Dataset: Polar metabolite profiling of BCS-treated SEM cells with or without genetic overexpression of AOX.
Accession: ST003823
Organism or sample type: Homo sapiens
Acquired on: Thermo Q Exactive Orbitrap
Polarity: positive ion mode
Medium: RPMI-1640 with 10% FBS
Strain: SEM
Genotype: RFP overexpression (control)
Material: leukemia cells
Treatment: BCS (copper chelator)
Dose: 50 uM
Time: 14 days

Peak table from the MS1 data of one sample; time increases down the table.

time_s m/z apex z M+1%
147 141.066 5.0e4 - -
147 684.195 4.2e4 - -
147 194.081 3.7e4 - -
149 234.076 2.7e5 - -
149 139.086 1.1e5 - -
149 172.071 7.8e4 - -
150 360.361 6.8e4 - -
150 290.093 6.0e4 - -
150 388.252 4.3e4 - -
152 167.081 3.6e5 - -
152 181.026 3.0e5 - -
152 124.075 1.3e5 - -
152 222.052 8.9e4 - -
152 227.175 7.9e4 - -
152 314.179 6.7e4 - -
152 158.081 4.8e4 - -
153 172.096 2.0e5 - -
153 198.052 8.7e4 - -
153 445.380 3.5e4 - -
155 169.097 1.0e5 - -
156 515.411 7.2e4 - -
156 269.963 4.3e4 - -
158 208.015 2.7e5 - -
158 514.930 7.4e4 - -
158 175.148 6.1e4 - -
158 194.080 5.0e4 - -
158 526.429 4.5e4 - -
158 163.148 4.5e4 - -
158 396.196 4.2e4 - -
158 367.091 3.8e4 - -
158 187.082 3.6e4 - -
158 304.247 3.4e4 - -
159 210.012 9.3e4 - -
159 79.021 5.1e4 - -
159 258.096 4.4e4 - -
161 107.070 5.4e4 - -
161 110.060 4.7e4 - -
161 435.079 4.1e4 - -
161 147.080 4.1e4 - -
161 185.092 3.4e4 - -
